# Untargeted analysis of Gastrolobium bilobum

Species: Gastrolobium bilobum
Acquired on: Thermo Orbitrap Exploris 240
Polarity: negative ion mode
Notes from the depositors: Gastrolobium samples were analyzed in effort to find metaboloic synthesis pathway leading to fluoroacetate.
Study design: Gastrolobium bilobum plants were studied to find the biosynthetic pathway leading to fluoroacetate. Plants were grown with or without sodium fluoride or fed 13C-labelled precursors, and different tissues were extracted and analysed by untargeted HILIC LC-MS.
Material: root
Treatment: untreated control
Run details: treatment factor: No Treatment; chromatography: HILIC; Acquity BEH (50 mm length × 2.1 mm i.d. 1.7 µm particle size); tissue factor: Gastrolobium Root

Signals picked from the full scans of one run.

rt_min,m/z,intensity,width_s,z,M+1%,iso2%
0.91,137.036,4.3e4,3,-,-,-
0.91,257.028,5.5e4,3,-,-,-
0.91,434.118,1.3e5,4,-,-,-
0.91,501.101,4.7e4,3,-,-,-
0.92,496.110,1.9e5,5,-,-,-
0.92,157.051,1.2e5,6,-,-,-
0.92,228.055,7.9e4,3,-,-,-
0.92,185.022,4.8e4,3,-,-,-
0.92,149.046,4.7e4,4,-,-,-
0.93,526.120,5.2e4,4,-,-,-
0.93,291.049,5.3e4,9,-,-,-
0.93,381.068,6.6e4,4,-,-,-
0.93,99.009,4.8e5,1,-,-,-
0.94,129.019,2.6e5,2,-,-,-
0.94,120.032,1.7e5,6,-,-,-
0.94,349.078,7.5e4,4,-,-,-
0.95,147.019,4.5e4,6,-,-,-
0.95,263.040,4.4e4,4,-,-,-
0.96,111.009,3.3e5,2,-,-,-
0.96,371.004,5.9e4,1,-,-,-
0.97,227.061,5.3e4,1,-,-,-
0.97,237.033,4.4e4,2,-,-,-
0.98,111.009,4.9e5,1,-,-,-
0.98,273.942,5.7e4,4,-,-,-
0.98,303.081,5.4e4,3,-,-,-
0.98,286.091,7.5e4,3,-,-,-
0.98,318.028,6.3e4,4,-,-,-
0.98,209.989,4.3e4,1,-,-,-
0.98,281.099,2.7e5,3,-,-,-
0.99,349.867,4.6e4,4,-,-,-
0.99,82.972,4.5e4,6,-,-,-
0.99,315.884,4.4e4,3,-,-,-
0.99,80.002,4.7e4,3,-,-,-
0.99,162.987,4.5e4,2,-,-,-
0.99,227.011,7.8e4,2,-,-,-
0.99,227.053,5.5e4,1,-,-,-
0.99,399.935,5.2e4,4,-,-,-
0.99,254.080,4.3e4,3,-,-,-
0.99,219.107,1.1e5,2,-,-,-
0.99,357.014,4.3e4,4,-,-,-
1.00,410.130,3.8e5,3,1,23,-
1.00,332.096,8.8e4,2,-,-,-
1.00,78.919,7.8e4,3,-,-,-
1.00,231.811,6.5e4,5,-,-,-
1.00,392.120,1.7e5,3,-,-,-
1.00,414.103,5.2e4,3,-,-,-
1.00,227.011,8.5e4,1,-,-,-
1.00,160.038,4.4e4,1,-,-,-
1.01,345.963,5.8e4,5,-,-,-
1.01,146.966,2.5e5,4,-,-,-
1.01,227.057,8.2e4,6,-,-,-
1.01,291.947,6.3e4,6,-,-,-
1.01,383.031,4.8e4,1,-,-,-
1.01,201.906,4.4e4,1,-,-,-
1.01,415.088,1.2e5,6,-,-,-
1.01,463.125,1.1e5,4,-,-,-
1.01,183.987,6.7e4,5,-,-,-
1.01,180.900,5.5e4,2,-,-,-
1.01,273.961,4.8e4,5,-,-,-
1.02,273.948,1.7e5,4,-,-,-
1.02,254.029,1.4e5,4,-,-,-
1.02,101.941,5.3e4,2,-,-,-
1.02,199.960,5.3e4,5,-,-,-
1.02,149.046,4.8e4,3,-,-,-
1.02,82.972,4.6e4,2,-,-,-
1.02,102.020,4.5e4,5,-,-,-
1.02,292.945,4.2e4,2,-,-,-
1.02,290.945,4.4e5,8,-,-,-
1.02,318.932,6.6e4,5,-,-,-
1.02,195.051,5.1e4,1,-,-,-
1.02,238.009,5.6e4,3,-,-,-
1.02,317.112,5.0e4,3,-,-,-
1.02,63.504,4.7e4,4,-,-,-
1.02,229.901,4.2e4,1,-,-,-
1.03,256.971,1.6e5,6,-,-,-
1.03,340.921,1.1e5,4,-,-,-
1.03,307.935,1.0e5,5,-,-,-
1.03,358.932,5.6e4,4,-,-,-
1.03,271.949,1.7e5,5,-,-,-
1.03,233.808,1.1e5,3,-,-,-
1.03,136.863,5.3e4,1,-,-,-
1.03,220.767,5.0e4,2,-,-,-
1.03,308.984,1.1e5,6,-,-,-
1.03,337.019,1.1e5,6,-,-,-
1.03,324.958,8.3e4,7,-,-,-
1.03,237.017,6.0e4,5,-,-,-
1.03,339.839,4.7e4,1,-,-,-
1.03,156.975,4.6e4,3,-,-,-
1.04,57.035,1.9e5,4,-,-,-
1.04,117.019,1.0e5,5,-,-,-
1.04,230.968,5.8e4,6,-,-,-
1.04,206.789,6.7e4,2,-,-,-
1.04,436.875,5.4e4,5,-,-,-
1.04,307.017,2.1e5,7,-,-,-
1.04,80.917,9.0e4,2,-,-,-
1.04,308.956,6.6e4,4,-,-,-
1.04,357.912,4.6e4,1,-,-,-
1.04,80.002,4.5e4,2,-,-,-
1.04,405.006,1.2e5,8,-,-,-
1.04,257.987,1.0e5,4,-,-,-
